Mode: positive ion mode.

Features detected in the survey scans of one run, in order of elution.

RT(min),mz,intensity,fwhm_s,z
8.96,104.097,2.9e5,12,-
8.96,104.124,1.7e5,20,-
8.96,122.071,1.4e5,22,-
8.96,104.127,1.2e5,20,-
8.99,137.046,6.1e5,12,-
8.99,114.091,5.3e5,37,-
8.99,385.127,4.7e5,14,-
8.99,104.022,4.6e5,9,-
8.99,364.093,1.9e5,7,-
8.99,88.051,1.8e5,24,-
8.99,104.121,1.6e5,16,-
8.99,104.091,1.5e5,16,-
8.99,118.084,1.1e5,17,-
8.99,109.076,1.0e5,11,-
9.01,122.096,5.3e5,39,-
9.01,97.040,4.6e5,29,-
9.01,265.111,4.0e5,19,-
9.01,239.069,2.5e5,14,-
9.01,374.128,1.6e5,13,-
9.01,104.079,1.4e5,16,-
9.01,889.130,1.2e5,8,-
9.05,134.027,5.8e5,13,-
9.05,224.072,3.8e5,11,-
9.05,305.080,1.7e5,8,-
9.05,330.129,1.2e5,10,-
9.05,221.077,8.4e4,12,-
9.05,367.134,8.0e4,12,-
9.08,304.079,3.7e5,13,-
9.08,292.102,1.2e5,10,-
9.08,245.056,1.1e5,13,-
9.08,760.582,1.1e5,15,-
9.08,259.092,8.2e4,8,-
9.08,139.061,5.7e4,14,-
9.11,335.073,3.3e5,15,-
9.11,248.087,9.0e4,14,-
9.11,338.076,8.0e4,10,-
9.11,144.065,4.1e4,20,-
9.11,434.122,3.4e4,10,-
9.15,116.011,7.4e4,14,-
9.15,140.011,5.8e4,10,-
9.15,98.985,3.4e4,14,-
9.15,222.112,2.9e4,62,-
9.15,184.035,2.5e4,18,-
9.18,124.087,2.7e5,97,-
9.18,84.045,3.7e4,70,-
9.18,244.094,3.4e4,107,-
9.21,123.055,6.9e5,16,-
9.21,130.159,6.5e5,10,-
9.21,112.051,2.0e5,27,-
9.21,255.101,1.1e5,12,-
9.21,124.076,6.0e4,44,-
9.21,229.047,5.3e4,14,-
9.24,97.040,3.2e5,56,-
9.24,452.133,4.3e4,18,-
9.24,545.043,2.6e4,12,-
9.24,164.107,2.1e4,12,-
9.24,336.110,2.0e4,8,-
9.27,102.092,1.5e5,40,-
9.27,132.066,2.8e4,80,-
9.27,114.111,1.9e4,36,-
9.27,234.061,1.7e4,8,-
9.31,122.097,4.5e5,12,-
9.31,146.980,7.9e4,88,-
9.31,123.081,7.0e4,14,-
9.31,252.071,6.2e4,18,-
9.31,256.154,2.0e4,12,-
9.31,142.106,1.8e4,10,-
9.34,291.155,8.8e4,18,1
9.34,175.144,7.7e4,18,-
9.34,276.155,3.9e4,16,-
9.34,312.175,3.3e4,14,-
9.38,282.081,5.0e4,16,-
9.38,422.121,1.6e4,12,-
9.41,206.152,6.0e5,22,2
9.41,631.148,1.1e5,17,1
9.41,253.118,1.0e5,14,-
9.41,688.172,5.4e4,19,1
9.41,134.118,4.7e4,26,-
9.41,408.233,3.7e4,18,-
9.44,76.076,4.3e5,16,-
9.44,205.082,1.2e5,14,-
9.44,205.118,9.2e4,12,-
9.44,123.081,8.3e4,8,-
9.44,274.058,3.5e4,14,-
9.44,147.084,2.8e4,34,-
9.44,340.080,2.7e4,34,-
9.44,219.097,2.6e4,8,-
9.44,290.063,2.5e4,12,-
9.44,195.113,2.5e4,56,-
9.44,196.117,2.3e4,14,-
9.44,243.026,1.9e4,20,-
9.48,219.005,1.5e5,16,-
9.48,273.036,1.2e5,16,-
9.48,309.075,3.9e4,14,-
9.48,117.074,2.5e4,20,-
9.48,165.091,2.2e4,26,-
9.48,310.132,2.2e4,16,-
9.48,383.217,2.2e4,14,-
9.48,160.133,2.0e4,48,-
9.51,130.159,7.0e5,18,-
9.51,122.097,4.2e5,8,-
9.51,104.071,3.2e5,24,-
9.51,214.047,2.4e5,14,-
9.51,124.087,2.4e5,18,-
9.51,141.113,2.3e5,59,1
9.51,380.111,1.0e5,16,-
9.51,237.016,8.8e4,12,-
9.51,203.140,4.9e4,10,-
9.51,195.615,4.8e4,24,-
9.51,142.086,3.7e4,147,-
9.51,173.165,3.3e4,58,-
9.51,98.072,1.7e4,28,-
9.51,70.065,1.7e4,32,-
9.51,185.077,1.6e4,30,-
9.55,89.035,2.1e5,101,-
9.55,123.081,8.5e4,24,-
9.55,124.112,3.4e4,50,-
9.55,283.059,2.9e4,8,-
9.55,291.047,2.2e4,14,-
9.55,312.119,1.7e4,30,-
9.58,90.055,2.1e5,14,-
9.58,91.095,7.1e4,24,-
9.58,247.140,6.9e4,16,-
9.58,455.089,3.9e4,8,-
9.58,408.106,3.9e4,18,-
9.58,98.097,3.2e4,30,-
9.58,271.105,3.2e4,12,-
9.58,609.119,3.2e4,18,-
9.58,669.183,3.2e4,8,-
9.58,358.112,2.8e4,10,-
9.58,221.149,2.7e4,12,-
9.58,319.161,2.5e4,14,-
9.58,172.108,2.4e4,14,-
9.58,164.107,2.0e4,12,-
9.58,232.154,1.9e4,30,-
9.61,116.107,5.2e5,18,1
9.61,204.147,5.0e5,18,1
9.61,291.129,3.7e5,12,1
9.61,191.066,2.3e5,14,-
9.61,484.276,1.1e5,16,-
9.61,158.129,8.1e4,18,-
9.61,203.140,6.1e4,16,-
9.61,353.118,5.9e4,12,1
9.61,83.086,5.8e4,28,-
9.61,282.279,5.0e4,62,-
9.61,134.045,4.1e4,18,-
9.61,310.096,4.0e4,20,-
9.61,120.091,3.0e4,34,-
9.61,292.126,3.0e4,8,-
9.61,188.092,2.9e4,30,-
9.61,187.108,2.3e4,68,-
9.61,167.118,1.7e4,30,-
9.65,231.134,3.9e4,80,-
9.65,133.097,2.3e4,30,-
9.65,141.139,2.2e4,28,-
9.65,100.116,1.8e4,11,-
9.65,133.086,1.7e4,30,-
9.65,300.180,1.6e4,18,-
9.68,266.069,1.2e5,13,-
9.68,97.028,6.9e4,8,-
9.68,787.602,3.6e4,36,-
9.68,190.107,3.0e4,26,-
9.68,234.238,2.4e4,35,-
9.68,115.076,1.9e4,26,-
9.68,213.112,1.8e4,34,-
9.71,129.077,3.1e5,40,-
9.71,101.116,1.9e5,28,-
9.71,567.061,6.3e4,14,-
9.71,589.044,5.2e4,14,-
9.71,810.598,3.6e4,44,-
9.71,168.069,3.2e4,119,-
9.71,97.025,3.2e4,18,-
9.71,125.060,3.1e4,78,-
9.71,288.180,2.7e4,44,-
9.71,116.082,2.6e4,64,-
9.71,248.076,2.4e4,12,-
9.71,142.106,2.4e4,16,-
9.71,158.092,2.3e4,46,-
9.71,140.071,2.0e4,32,-
9.74,141.113,2.3e5,14,-
9.74,90.055,2.1e5,120,-
9.74,86.061,1.1e5,22,-
9.74,352.105,5.8e4,10,-
9.74,301.152,4.8e4,12,-
9.74,930.119,4.6e4,10,-
9.74,761.587,4.5e4,26,-
9.74,782.567,3.2e4,56,-
9.74,212.105,3.1e4,10,-
9.74,237.196,3.0e4,72,-
9.74,289.114,3.0e4,18,-
9.74,308.127,3.0e4,12,-
9.74,665.038,2.8e4,14,-
9.74,182.081,2.6e4,57,-
9.74,428.275,2.1e4,38,-
9.74,274.103,2.0e4,18,-
9.78,746.097,2.7e5,14,1
9.78,366.096,2.3e5,14,1
9.78,103.087,1.8e5,16,-
9.78,97.028,7.9e4,10,-
9.78,386.047,5.7e4,16,-
